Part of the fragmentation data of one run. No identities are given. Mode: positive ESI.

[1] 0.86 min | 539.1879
123.0581 -> 100
119.0856 -> 18
282.0592 -> 16
120.0938 -> 13
135.0822 -> 13
283.0585 -> 13
121.0954 -> 10
124.0641 -> 10
147.0697 -> 10
284.0572 -> 10
125.0696 -> 7
133.0693 -> 7
217.2561 -> 7
281.0570 -> 7

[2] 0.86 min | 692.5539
184.0816 -> 100
692.5483 -> 52
119.0902 -> 13
506.1212 -> 13
142.0614 -> 7
205.2083 -> 7
244.9097 -> 7
276.1894 -> 7
330.1179 -> 7
332.2944 -> 7
345.1279 -> 7
350.6535 -> 7
377.6988 -> 7
445.0314 -> 7

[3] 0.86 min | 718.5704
184.0797 -> 100
718.5737 -> 64
577.5311 -> 6
704.5383 -> 6

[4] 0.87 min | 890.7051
184.0816 -> 100
718.5737 -> 86
890.6987 -> 39
577.5581 -> 12
396.8244 -> 5
575.5199 -> 5
855.8234 -> 5

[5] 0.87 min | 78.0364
51.0264 -> 100
50.0184 -> 67
52.0210 -> 67
42.2842 -> 33
44.3074 -> 33
61.1617 -> 33
63.3897 -> 33
65.0021 -> 33
78.0360 -> 33
40.0313 -> 29
40.9965 -> 29
42.0479 -> 29
42.9061 -> 29
47.9228 -> 29

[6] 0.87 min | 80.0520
80.0501 -> 100
53.0396 -> 53
78.0372 -> 13
51.0264 -> 9
41.9905 -> 4
43.0222 -> 4
47.0483 -> 4
48.9793 -> 4
53.9833 -> 4
58.0801 -> 4
60.0436 -> 4
60.9859 -> 4
62.0740 -> 4
62.9752 -> 4

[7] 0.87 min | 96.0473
78.0347 -> 100
41.0379 -> 67
96.0481 -> 67
51.0243 -> 33
68.0591 -> 33
73.0157 -> 33
40.0216 -> 29
42.9908 -> 29
44.9948 -> 29
51.9926 -> 29
53.9492 -> 29
58.0480 -> 29
58.9271 -> 29
65.0984 -> 29

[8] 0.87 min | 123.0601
80.0513 -> 100
78.0360 -> 48
123.0594 -> 17
53.0406 -> 16

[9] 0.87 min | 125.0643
80.0526 -> 100
78.0360 -> 44
123.0610 -> 25
53.0406 -> 12
82.0580 -> 5
81.0553 -> 4

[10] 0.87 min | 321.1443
321.1450 -> 100
78.0347 -> 5
80.0501 -> 5
82.0504 -> 5
53.0222 -> 2
81.0465 -> 2
95.0357 -> 2
112.0147 -> 2
123.0314 -> 2
125.0615 -> 2
129.9378 -> 2
135.1033 -> 2
195.1927 -> 2
213.1038 -> 2

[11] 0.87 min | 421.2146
123.0579 -> 100
135.0837 -> 7
129.0598 -> 5

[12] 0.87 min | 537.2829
119.0885 -> 100
123.0579 -> 62
135.0837 -> 16
415.2238 -> 5
281.1484 -> 5
282.0611 -> 4
129.0566 -> 4

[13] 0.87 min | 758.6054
758.6036 -> 100
184.0794 -> 76

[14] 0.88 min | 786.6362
786.6347 -> 100
184.0794 -> 51
780.5880 -> 10

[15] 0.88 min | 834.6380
834.6334 -> 100
786.6347 -> 66
184.0775 -> 49

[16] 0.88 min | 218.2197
88.0766 -> 100
57.0724 -> 65
218.2200 -> 48
70.0679 -> 37
71.0868 -> 29
102.0960 -> 22
106.0934 -> 22
144.0885 -> 22
200.2138 -> 22
41.0415 -> 15
43.0535 -> 15
44.0496 -> 15
68.0498 -> 15
91.0598 -> 15

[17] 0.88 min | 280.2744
150.0293 -> 100
149.0274 -> 94
201.0538 -> 16
202.0594 -> 16
57.0724 -> 10
58.0747 -> 6
81.0705 -> 6
101.0620 -> 6
262.1962 -> 6

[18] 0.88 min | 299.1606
107.0887 -> 100
69.0353 -> 92
135.0853 -> 60
83.0514 -> 31
85.0316 -> 26
111.0455 -> 20
103.0410 -> 12
61.0299 -> 10
71.0501 -> 10
57.0352 -> 10
129.0582 -> 10
87.0456 -> 7
91.0558 -> 7
81.0338 -> 5

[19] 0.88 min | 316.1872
135.0837 -> 100
69.0341 -> 69
107.0887 -> 61
85.0303 -> 27
129.0598 -> 26
111.0484 -> 26
83.0514 -> 25
147.0694 -> 15
103.0425 -> 11
87.0469 -> 11
99.0448 -> 7
165.0847 -> 6
91.0571 -> 5
57.0342 -> 5

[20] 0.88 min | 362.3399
135.0837 -> 100
300.2942 -> 59
107.0873 -> 32
69.0377 -> 18
111.0514 -> 18
129.0598 -> 18
256.2679 -> 18
55.0542 -> 12
83.0501 -> 12
91.0612 -> 12
132.1046 -> 12
45.9644 -> 6
57.0342 -> 6
59.0470 -> 6

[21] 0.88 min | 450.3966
450.4011 -> 100
344.3236 -> 33
362.3385 -> 11
123.0594 -> 7
300.3137 -> 7
45.0250 -> 4
108.9437 -> 4
135.0461 -> 4
135.8606 -> 4
145.1059 -> 4
164.0804 -> 4
190.0998 -> 4
190.8446 -> 4
191.0446 -> 4

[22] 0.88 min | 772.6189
756.5922 -> 100
772.6181 -> 96
184.0832 -> 94

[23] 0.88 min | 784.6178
784.6218 -> 100
184.0813 -> 55
772.6103 -> 6

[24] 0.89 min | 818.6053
784.6257 -> 100
184.0794 -> 27

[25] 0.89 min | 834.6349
834.6415 -> 100
184.0794 -> 47

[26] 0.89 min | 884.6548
884.6594 -> 100
834.6334 -> 77
184.0813 -> 67
866.5986 -> 4

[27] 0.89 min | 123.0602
80.0526 -> 100
78.0373 -> 45
123.0611 -> 15
53.0416 -> 12

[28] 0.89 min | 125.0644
80.0526 -> 100
78.0373 -> 31
123.0595 -> 18
53.0406 -> 7

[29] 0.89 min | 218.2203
88.0767 -> 100
218.2181 -> 79
70.0656 -> 66
71.0856 -> 39
106.0876 -> 38
102.0946 -> 30
200.2060 -> 23
43.0545 -> 17
57.0692 -> 14
41.0388 -> 11
44.0506 -> 11
144.0835 -> 9
42.0333 -> 7
45.0335 -> 7

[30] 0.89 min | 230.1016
218.2223 -> 100
88.0780 -> 75
123.0548 -> 75
169.0794 -> 75
70.0632 -> 50
95.0906 -> 50
106.0327 -> 50
185.0724 -> 50
186.0832 -> 50
213.0712 -> 50
44.0506 -> 25
55.0521 -> 25
71.0892 -> 25
78.0360 -> 25

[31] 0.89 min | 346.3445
346.3427 -> 100
284.3104 -> 50
117.0560 -> 20
123.0580 -> 20
195.1850 -> 20
267.2014 -> 20
298.3347 -> 20
43.9629 -> 10
89.9875 -> 10
98.9903 -> 10
102.1386 -> 10
106.0240 -> 10
122.0840 -> 10
165.0902 -> 10

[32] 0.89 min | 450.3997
450.3984 -> 100
344.3264 -> 32
123.0611 -> 8
300.3041 -> 6
346.3479 -> 6
388.3618 -> 6
422.7755 -> 6
47.0532 -> 3
112.1144 -> 3
129.8450 -> 3
137.0477 -> 3
162.8945 -> 3
177.9610 -> 3
204.1947 -> 3

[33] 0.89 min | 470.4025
381.3260 -> 100
450.3865 -> 62
417.3546 -> 60
399.3477 -> 48
201.1716 -> 24
253.1951 -> 24
421.2886 -> 24
84.0792 -> 12
91.9323 -> 12
109.1066 -> 12
127.1146 -> 12
129.1237 -> 12
147.1190 -> 12
148.9383 -> 12

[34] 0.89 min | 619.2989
321.1402 -> 100
327.0656 -> 17
381.3260 -> 17
399.3448 -> 17
522.8106 -> 17
62.8983 -> 8
91.0143 -> 8
120.0921 -> 8
123.0626 -> 8
134.0681 -> 8
183.2149 -> 8
211.0900 -> 8
218.9890 -> 8
255.2319 -> 8

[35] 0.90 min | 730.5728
730.5687 -> 100
184.0814 -> 96

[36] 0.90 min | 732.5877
732.5834 -> 100
184.0795 -> 100
730.5725 -> 12

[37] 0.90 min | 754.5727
732.5872 -> 100
184.0795 -> 53
754.5684 -> 41

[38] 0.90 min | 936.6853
754.5723 -> 100
184.0776 -> 32
936.6752 -> 19
695.5021 -> 4

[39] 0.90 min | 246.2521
246.2507 -> 100
88.0780 -> 68
70.0679 -> 38
106.0876 -> 36
228.2438 -> 34
102.0946 -> 21
57.0735 -> 16
43.0554 -> 7
85.1042 -> 5
71.0880 -> 4
202.2314 -> 3

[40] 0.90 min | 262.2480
200.2060 -> 100
88.0767 -> 57
262.2509 -> 32
70.0679 -> 30
246.2440 -> 19
102.0918 -> 12
43.0554 -> 6
71.0880 -> 6
156.1762 -> 6
228.2438 -> 6
244.2413 -> 6

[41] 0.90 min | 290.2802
228.2396 -> 100
290.2822 -> 80
242.2554 -> 52
88.0780 -> 48
102.0932 -> 16
57.0714 -> 13
272.2700 -> 12
70.0679 -> 11
74.0606 -> 11
118.0876 -> 10
122.0840 -> 9
56.0525 -> 8
43.0563 -> 4

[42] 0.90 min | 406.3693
406.3713 -> 100
300.3041 -> 31
344.3291 -> 15
256.2725 -> 4
290.2822 -> 1

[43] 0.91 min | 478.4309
478.4281 -> 100
406.3685 -> 74
300.3017 -> 19
372.3560 -> 18
328.3376 -> 9
344.3317 -> 9
416.3962 -> 6
123.0580 -> 4
256.2748 -> 4

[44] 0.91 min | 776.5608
776.5651 -> 100
184.0795 -> 68
478.4219 -> 27
635.5364 -> 27
717.4659 -> 27
103.0397 -> 14
186.0813 -> 14
758.5809 -> 14
135.1769 -> 7
145.1754 -> 7
185.0934 -> 7
187.0219 -> 7
217.9794 -> 7
223.1829 -> 7

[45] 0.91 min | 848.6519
848.6551 -> 100
184.0776 -> 54
830.6030 -> 24
776.6396 -> 15
235.8175 -> 10
549.5156 -> 10
802.1544 -> 10
151.9185 -> 5
161.8094 -> 5
162.1492 -> 5
165.0432 -> 5
185.0437 -> 5
197.0705 -> 5
209.9013 -> 5

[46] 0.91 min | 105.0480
77.0423 -> 100
51.0264 -> 80
99.9181 -> 40
105.0451 -> 40
42.0397 -> 20
50.0165 -> 20
64.9636 -> 20
67.9664 -> 20
75.9851 -> 20
78.0385 -> 20
79.0561 -> 20
81.0339 -> 20
83.9685 -> 20
87.0431 -> 20

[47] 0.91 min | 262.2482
200.2060 -> 100
88.0780 -> 44
70.0668 -> 27
262.2465 -> 26
102.0932 -> 24
71.0880 -> 5
244.2391 -> 5
57.0703 -> 5
43.0536 -> 4

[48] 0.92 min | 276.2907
276.2873 -> 100
200.2100 -> 25
258.2788 -> 24
88.0780 -> 23
89.0819 -> 10
107.0946 -> 10
214.2215 -> 10
57.0703 -> 8
70.0679 -> 8
102.0946 -> 8
262.2510 -> 8
106.0877 -> 6
117.0727 -> 6
45.0486 -> 4

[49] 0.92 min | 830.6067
830.6113 -> 100
184.0777 -> 47
771.5293 -> 4
800.6070 -> 3
647.5181 -> 2
827.9888 -> 2

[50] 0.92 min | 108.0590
81.0491 -> 100
54.0360 -> 13

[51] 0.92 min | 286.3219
230.2547 -> 100
81.0453 -> 32
286.3259 -> 28
212.2453 -> 16
62.0608 -> 10
54.0371 -> 6
71.0857 -> 6
238.2626 -> 6
268.2639 -> 6

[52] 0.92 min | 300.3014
282.2880 -> 100
69.0342 -> 51
108.0932 -> 43
83.0874 -> 43
252.2769 -> 36
107.0917 -> 28
56.0493 -> 28
136.0885 -> 27
67.0542 -> 27
264.2850 -> 27
79.0549 -> 26
55.0532 -> 25
95.0878 -> 21
135.0838 -> 16

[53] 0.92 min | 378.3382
378.3352 -> 100
272.2654 -> 60
282.2856 -> 24
264.2827 -> 19
316.3030 -> 19
132.1096 -> 10
228.2375 -> 10
248.0779 -> 10
252.2925 -> 10
258.0914 -> 10
360.3219 -> 10
56.0504 -> 5
59.0481 -> 5
69.0342 -> 5

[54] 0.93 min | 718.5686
184.0777 -> 100
718.5582 -> 71
577.5340 -> 6

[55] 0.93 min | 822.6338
822.6352 -> 100
184.0777 -> 52
794.6137 -> 17
681.5997 -> 8
804.6083 -> 8
185.0858 -> 5
511.2811 -> 5
653.5903 -> 5
717.6242 -> 5
805.5734 -> 5
155.0945 -> 3
158.9476 -> 3
170.8511 -> 3
176.8697 -> 3

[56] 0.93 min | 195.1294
45.0364 -> 100
89.0594 -> 30
119.8982 -> 20
122.0623 -> 20
163.0454 -> 20
43.0195 -> 10
53.0417 -> 10
92.9173 -> 10
98.0641 -> 10
105.0481 -> 10
121.0969 -> 10
123.0565 -> 10
124.0672 -> 10
131.0505 -> 10

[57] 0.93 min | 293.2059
123.0627 -> 100
130.0710 -> 100
58.9747 -> 50
64.0179 -> 50
146.0352 -> 50
158.0895 -> 50
181.1815 -> 50
195.1027 -> 50
201.0561 -> 50
231.0467 -> 50
233.0526 -> 50
243.2607 -> 50
248.1201 -> 50
259.0158 -> 50

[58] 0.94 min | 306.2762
244.2393 -> 100
200.2081 -> 69
306.2762 -> 56
70.0656 -> 14
88.0754 -> 11
146.1219 -> 10
132.1048 -> 7
288.2674 -> 7
45.0336 -> 6
288.1219 -> 6

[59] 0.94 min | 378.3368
378.3354 -> 100
272.2702 -> 39
316.3057 -> 28
228.2440 -> 9
244.2371 -> 9
70.0668 -> 7
57.0714 -> 5
132.1080 -> 5
179.1103 -> 5
184.2132 -> 5
200.2161 -> 5
306.2737 -> 5
357.3910 -> 5
45.0345 -> 2

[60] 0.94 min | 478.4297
478.4315 -> 100
328.3328 -> 13
372.3644 -> 8
416.3822 -> 8
272.2725 -> 4
378.3436 -> 4
391.8651 -> 4
122.8446 -> 2
123.9170 -> 2
127.0926 -> 2
129.0711 -> 2
130.0565 -> 2
134.0649 -> 2
139.9819 -> 2

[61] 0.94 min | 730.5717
730.5693 -> 100
184.0797 -> 96

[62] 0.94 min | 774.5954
730.5655 -> 100
184.0797 -> 48

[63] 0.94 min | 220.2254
90.0809 -> 100
70.0692 -> 67
89.0807 -> 67
145.0891 -> 67
157.0839 -> 67
185.0763 -> 67
203.0578 -> 67
41.0380 -> 33
71.0667 -> 33
79.0262 -> 33
86.0599 -> 33
88.0833 -> 33
102.0947 -> 33
104.0967 -> 33

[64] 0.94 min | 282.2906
264.2829 -> 100
67.0589 -> 75
83.0874 -> 75
111.1197 -> 75
252.2726 -> 75
41.0407 -> 50
57.0693 -> 50
58.0309 -> 50
69.0728 -> 50
81.0694 -> 50
93.0813 -> 50
95.0865 -> 50
96.0799 -> 50
123.0612 -> 50

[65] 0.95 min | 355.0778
261.0282 -> 100
355.0753 -> 38
81.0744 -> 19
169.0704 -> 19
197.0569 -> 19
273.0987 -> 19
274.1053 -> 19
69.0716 -> 9
95.0852 -> 9
97.1062 -> 9
126.9389 -> 9
135.1182 -> 9
146.0251 -> 9
148.8749 -> 9

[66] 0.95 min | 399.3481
381.3318 -> 100
129.0568 -> 75
281.2407 -> 50
81.0732 -> 25
96.0469 -> 25
101.0621 -> 25
141.0615 -> 25
145.1027 -> 25
169.1069 -> 25
181.0283 -> 25
185.9626 -> 25
191.1129 -> 25
203.1479 -> 25
213.1657 -> 25

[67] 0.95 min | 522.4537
522.4544 -> 100
119.0886 -> 51
136.0755 -> 34
49.0669 -> 17
108.0538 -> 17
135.0888 -> 17
168.0905 -> 17
241.0431 -> 17
255.2007 -> 17
334.0387 -> 17
350.7087 -> 17
372.3671 -> 17
381.3428 -> 17
389.4152 -> 17

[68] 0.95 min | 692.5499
184.0778 -> 100
692.5408 -> 48
522.4641 -> 11
108.0728 -> 5
177.9367 -> 5
179.2157 -> 5
204.8923 -> 5
221.0759 -> 5
272.7365 -> 5
351.8360 -> 5
368.9228 -> 5
370.9853 -> 5
462.8070 -> 5
484.0085 -> 5

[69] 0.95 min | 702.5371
184.0778 -> 100
702.5327 -> 29
561.5099 -> 20
692.5518 -> 4

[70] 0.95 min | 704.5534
184.0797 -> 100
704.5493 -> 62

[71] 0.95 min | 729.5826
184.0759 -> 100
704.5530 -> 40
185.0859 -> 14
575.5164 -> 5

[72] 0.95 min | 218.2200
88.0781 -> 100
218.2204 -> 87
70.0680 -> 80
106.0892 -> 61
102.0947 -> 21
200.2081 -> 19
71.0869 -> 19
57.0714 -> 17
43.0564 -> 16
44.0515 -> 8
41.0407 -> 6
174.1905 -> 4

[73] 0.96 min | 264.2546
218.2204 -> 100
88.0767 -> 83
70.0680 -> 48
106.0863 -> 46
200.2121 -> 46
57.0714 -> 27
202.2196 -> 27
71.0881 -> 18
102.0933 -> 18
115.0772 -> 18
201.2196 -> 18
223.9837 -> 18
44.0478 -> 9
45.0336 -> 9

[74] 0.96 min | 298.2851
69.0716 -> 100
262.2580 -> 83
280.2706 -> 66
136.0673 -> 53
79.0537 -> 40
81.0757 -> 40
82.0696 -> 40
83.0887 -> 40
93.0691 -> 40
250.2610 -> 40
55.0584 -> 26
56.0536 -> 26
60.0458 -> 26
67.0543 -> 26

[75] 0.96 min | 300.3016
282.2881 -> 100
252.2748 -> 69
69.0716 -> 63
264.2761 -> 59
83.0874 -> 40
107.0903 -> 38
67.0554 -> 38
56.0494 -> 35
95.0865 -> 30
81.0694 -> 30
57.0714 -> 25
93.0732 -> 21
79.0574 -> 19
86.0612 -> 19

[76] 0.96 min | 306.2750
244.2371 -> 100
200.2081 -> 70
306.2786 -> 63
132.1048 -> 17
88.0794 -> 12
70.0656 -> 11
146.1202 -> 9
102.0933 -> 8
252.2771 -> 5
288.2674 -> 5

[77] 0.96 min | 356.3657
356.3608 -> 100
306.2737 -> 26
244.2437 -> 21
338.3523 -> 15
106.0892 -> 10
200.2101 -> 10
230.0757 -> 10
262.0418 -> 10
42.0279 -> 5
43.0554 -> 5
58.0459 -> 5
86.8806 -> 5
88.0847 -> 5
89.0661 -> 5

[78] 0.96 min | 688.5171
547.4885 -> 100
184.0797 -> 18
356.3715 -> 7
274.2821 -> 5
311.1703 -> 5
418.9442 -> 5
432.1083 -> 5
451.9600 -> 5
580.0431 -> 5

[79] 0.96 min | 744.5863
744.5920 -> 100
184.0797 -> 99
603.5637 -> 6

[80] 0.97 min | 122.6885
80.0527 -> 100
78.0373 -> 36
53.0417 -> 7

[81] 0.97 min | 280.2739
80.0527 -> 100
78.0361 -> 26
123.0596 -> 15
149.0293 -> 9
150.0312 -> 9
53.0407 -> 8

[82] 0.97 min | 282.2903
55.0564 -> 100
83.0861 -> 100
264.2783 -> 100
69.0728 -> 75
81.0706 -> 75
95.0865 -> 75
56.0525 -> 50
57.0353 -> 50
58.0309 -> 50
59.0492 -> 50
67.0554 -> 50
86.0612 -> 50
93.0691 -> 50
100.0756 -> 50

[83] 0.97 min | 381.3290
70.9341 -> 100
116.9390 -> 100
111.0679 -> 50
119.0871 -> 50
137.1021 -> 50
147.1191 -> 50
149.1374 -> 50
152.1023 -> 50
154.0497 -> 50
155.8112 -> 50
173.1367 -> 50
181.9294 -> 50
190.1601 -> 50
192.2355 -> 50

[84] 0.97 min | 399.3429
381.3318 -> 100
111.0501 -> 50
121.1046 -> 50
171.1214 -> 50
253.2043 -> 50
255.2187 -> 50
363.3134 -> 50
43.0600 -> 25
57.0735 -> 25
71.0845 -> 25
81.0757 -> 25
81.9881 -> 25
82.9696 -> 25
105.0682 -> 25

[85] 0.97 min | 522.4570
522.4544 -> 100
416.3851 -> 56
135.0871 -> 37
119.0810 -> 19
123.0705 -> 19
136.0591 -> 19
179.1611 -> 19
195.9339 -> 19
241.0475 -> 19
256.2300 -> 19
278.2696 -> 19
294.0755 -> 19
309.9567 -> 19
346.8662 -> 19

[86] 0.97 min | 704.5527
184.0797 -> 100
704.5493 -> 56

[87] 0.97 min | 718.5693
184.0797 -> 100
718.5774 -> 66
704.5530 -> 9
577.5411 -> 5

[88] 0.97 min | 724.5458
718.5698 -> 100
184.0816 -> 51
724.5496 -> 11
577.5444 -> 7

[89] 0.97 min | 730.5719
184.0816 -> 100
730.5731 -> 100

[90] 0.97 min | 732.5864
184.0816 -> 100
732.5878 -> 98
730.5769 -> 10

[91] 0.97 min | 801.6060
732.5878 -> 100
184.0797 -> 35

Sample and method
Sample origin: Homo sapiens
Acquired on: ABI Sciex 6600 TripleTOF
Genotype: YEATS6 knockdown
Material: breast cancer cells
Strain: MCF-7
Run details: sample source: MCF-7 cell; chromatography: Reversed phase; ACQUITY UPLC BEH Amide (100 x 2.1mm,1.7um)
Project: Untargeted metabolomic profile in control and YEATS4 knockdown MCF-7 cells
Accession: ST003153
